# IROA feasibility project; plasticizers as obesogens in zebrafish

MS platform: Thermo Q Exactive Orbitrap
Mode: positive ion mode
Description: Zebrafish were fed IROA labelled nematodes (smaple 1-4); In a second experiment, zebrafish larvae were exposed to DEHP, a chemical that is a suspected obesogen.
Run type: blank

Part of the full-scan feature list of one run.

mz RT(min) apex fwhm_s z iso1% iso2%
149.045 14.83 1.9e5 3 - - -
319.283 14.84 1.5e5 3 1 22 -
336.309 14.84 2.5e5 3 1 19 -
377.324 14.86 2.0e5 6 1 23 4
758.566 14.86 1.5e5 170 - - -
394.353 14.87 5.6e5 6 1 24 4
399.308 14.87 1.9e5 6 1 24 -
275.258 14.95 2.3e5 3 1 15 -
297.239 14.95 1.7e5 3 1 17 -
355.280 14.95 2.1e5 7 1 27 -
350.325 14.97 4.8e5 7 1 22 -
333.299 14.97 2.3e5 7 1 20 -
111.117 15.05 1.5e5 3 1 11 -
199.169 15.05 2.5e5 3 1 13 -
349.201 15.13 2.1e5 3 1 26 -
371.182 15.13 1.6e5 3 1 19 -
300.290 15.18 1.7e5 3 1 21 -
125.096 15.21 2.8e5 3 1 9 -
407.278 15.26 3.8e5 3 1 27 5
429.261 15.27 2.0e5 3 1 24 -
119.086 15.43 2.4e5 3 1 9 -
221.153 15.45 2.2e5 3 1 14 -
330.335 15.47 6.6e5 6 1 25 3
85.076 15.62 1.6e5 1 - - -
371.100 15.68 8.7e5 3 1 33 20
554.174 15.68 1.1e6 3 1 48 35
559.132 15.68 2.8e5 3 1 50 34
223.063 15.68 1.8e5 3 - - -
102.034 15.69 2.6e5 22 - - -
85.076 15.69 1.4e5 1 - - -
437.231 15.74 1.6e5 112 - - -
256.299 15.76 1.8e5 8 1 20 -
784.582 15.76 1.4e5 181 - - -
71.085 15.77 1.8e5 4 - - -
242.284 15.77 1.1e8 7 1 18 1
434.230 15.78 1.6e7 116 - - -
242.388 15.80 3.0e5 3 - - -
452.240 15.81 2.5e5 105 - - -
127.112 15.83 2.5e5 3 1 10 -
242.263 15.83 4.6e5 2 - - -
74.060 15.86 1.8e5 12 - - -
85.076 15.86 1.5e5 1 - - -
242.263 15.87 2.8e5 5 - - -
85.076 15.90 1.8e5 1 - - -
315.251 16.04 8.4e5 4 1 19 3
337.235 16.04 3.1e5 4 1 19 4
332.278 16.04 2.6e5 4 1 21 4
331.283 16.08 5.5e5 4 - - -
313.272 16.08 1.7e5 4 1 23 -
256.263 16.09 2.0e5 4 1 19 -
127.112 16.15 2.4e5 3 1 9 -
436.231 16.17 8.8e5 112 - - -
85.076 16.18 1.5e5 1 - - -
85.076 16.23 2.3e5 1 - - -
435.231 16.24 4.7e6 116 - - -
85.076 16.26 1.6e5 1 - - -
85.076 16.28 1.8e5 2 - - -
462.360 16.40 2.3e5 24 - - -
445.334 16.40 1.8e5 24 - - -
467.317 16.42 3.1e5 23 - - -
85.076 16.43 2.0e5 1 - - -
85.076 16.47 2.0e5 1 - - -
391.284 16.64 3.8e6 6 1 26 4
413.264 16.64 1.1e6 7 1 25 -
149.023 16.64 7.6e5 7 1 9 -
279.158 16.64 1.6e5 6 - - -
628.195 16.70 8.0e5 3 1 57 44
633.150 16.70 2.7e5 3 1 60 42
371.100 16.70 2.0e5 3 1 32 21
223.063 16.70 1.8e5 3 - - -
369.350 16.84 2.2e5 103 1 28 -
144.982 16.87 5.3e5 37 - - -
146.980 16.87 2.2e5 31 1 6 -
88.076 16.88 1.8e5 22 - - -
90.977 16.89 2.0e5 70 - - -
111.066 16.89 1.8e5 21 1 5 -
123.092 16.89 1.5e5 22 - - -
247.166 16.91 1.1e6 87 1 13 -
102.034 16.91 4.0e5 26 - - -
165.113 16.91 2.5e5 68 - - -
102.074 16.95 2.6e5 49 1 7 -
101.071 16.97 5.1e6 68 - - -
143.081 16.97 3.7e5 144 - - -
338.342 16.98 6.2e5 4 1 26 3
113.071 17.01 1.9e7 2 1 5 -
124.087 17.01 7.0e6 3 1 6 -
140.081 17.01 6.3e6 3 - - -
122.071 17.01 1.4e6 6 - - -
136.086 17.01 7.2e5 3 - - -
74.060 17.01 3.6e5 25 - - -
108.056 17.01 3.3e5 2 - - -
117.066 17.01 3.3e5 2 - - -
73.052 17.01 3.0e5 3 - - -
152.082 17.01 2.8e5 6 - - -
138.102 17.01 2.5e5 3 - - -
147.067 17.01 1.6e5 5 - - -
192.100 17.02 5.7e5 3 1 8 -
123.055 17.02 5.6e5 3 - - -
80.049 17.02 2.6e5 4 - - -
83.060 17.02 9.8e6 5 1 5 -
96.068 17.02 1.5e6 3 1 5 -
82.048 17.02 8.9e5 1 - - -
148.087 17.02 7.5e5 5 - - -
165.089 17.02 4.7e5 5 - - -
154.098 17.02 1.6e5 4 - - -
111.092 17.02 1.5e5 3 - - -
99.055 17.03 1.4e7 4 1 5 -
163.097 17.03 1.5e6 7 - - -
98.071 17.03 9.4e5 4 - - -
97.076 17.03 4.6e5 4 - - -
72.044 17.03 3.8e5 5 - - -
95.060 17.03 2.3e6 5 1 5 4
105.045 17.03 1.2e6 5 1 7 -
124.063 17.03 1.0e6 3 - - -
109.076 17.03 5.3e5 5 1 10 5
122.047 17.03 2.9e5 4 - - -
125.071 17.03 8.2e6 4 1 6 -
159.066 17.03 2.6e5 6 - - -
109.039 17.03 2.2e5 4 - - -
81.063 17.03 1.4e5 4 - - -
197.103 17.04 8.9e5 5 - - -
191.092 17.04 2.4e5 5 - - -
200.093 17.04 2.3e5 5 - - -
166.097 17.04 1.3e6 57 - - -
138.066 17.04 1.2e6 6 1 7 -
96.055 17.04 9.2e5 6 1 7 -
110.047 17.04 8.5e5 4 1 5 13
206.116 17.04 5.7e5 5 - - -
79.042 17.04 4.5e5 4 - - -
189.113 17.04 4.3e5 5 - - -
111.079 17.04 4.1e5 9 - - -
84.044 17.04 3.5e5 6 - - -
109.063 17.04 3.3e5 4 - - -
199.085 17.04 1.9e5 4 - - -
173.082 17.04 1.5e5 6 - - -
153.089 17.04 2.2e6 9 - - -
121.063 17.04 1.5e6 7 - - -
151.074 17.04 8.5e5 4 - - -
126.078 17.04 5.6e5 6 1 6 -
136.050 17.04 3.1e5 4 - - -
166.085 17.04 2.0e5 5 - - -
215.116 17.05 2.6e5 6 1 15 -
115.050 17.05 1.6e5 6 - - -
154.092 17.05 1.5e5 9 - - -
148.074 17.06 2.2e5 7 - - -
161.094 17.06 2.1e5 3 - - -
107.060 17.06 2.2e7 7 - - -
175.093 17.06 1.9e6 5 - - -
106.053 17.06 5.0e5 6 - - -
84.056 17.07 5.2e6 6 1 4 -
149.094 17.07 1.3e6 7 1 8 -
229.131 17.07 6.0e5 5 - - -
137.082 17.07 4.3e5 7 - - -
123.043 17.07 1.6e5 2 - - -
174.090 17.07 2.0e7 5 - - -
167.092 17.07 1.0e7 6 1 7 -
111.055 17.07 7.4e5 6 - - -
100.039 17.07 4.2e5 8 - - -
220.119 17.07 4.2e5 7 1 14 -
82.042 17.07 2.2e5 8 - - -
104.037 17.07 2.0e5 5 - - -
133.063 17.08 1.3e7 6 1 7 -
168.089 17.08 1.4e5 6 - - -
81.045 17.09 2.6e7 10 1 5 -
190.108 17.09 5.6e5 6 - - -
109.065 17.09 2.6e5 6 - - -
108.068 17.09 4.7e7 7 1 7 -
179.093 17.09 1.2e7 8 1 9 -
126.066 17.09 3.9e6 7 1 6 -
92.037 17.09 3.3e6 8 1 5 -
147.079 17.09 2.5e6 7 1 7 -
79.029 17.09 1.2e6 3 - - -
188.105 17.09 8.2e5 7 - - -
125.082 17.09 5.7e5 6 - - -
166.061 17.09 1.7e5 5 - - -
134.060 17.09 1.5e5 6 - - -
95.056 17.10 4.1e5 3 - - -
98.047 17.10 3.4e6 7 - - -
243.135 17.11 6.0e5 7 - - -
149.131 17.11 1.6e5 8 - - -
203.112 17.11 4.6e5 8 - - -
96.068 17.11 2.3e5 1 - - -
150.066 17.12 2.0e5 8 - - -
108.040 17.12 1.8e5 2 - - -
176.105 17.12 1.4e7 10 1 9 -
202.108 17.12 5.0e6 8 - - -
112.063 17.12 3.9e6 10 1 7 -
177.102 17.12 1.7e5 9 - - -
149.036 17.12 1.4e5 5 - - -
99.051 17.12 1.4e5 5 - - -
96.068 17.13 1.9e5 1 - - -
82.048 17.14 9.7e5 3 - - -
122.059 17.14 4.5e5 12 - - -
149.082 17.15 3.1e7 12 - - -
134.071 17.15 1.5e6 10 - - -
150.079 17.16 4.5e5 11 - - -
108.056 17.16 3.9e5 6 1 5 -
150.085 17.17 2.4e6 11 - - -
95.056 17.17 8.8e5 14 - - -
162.079 17.17 5.2e5 10 - - -
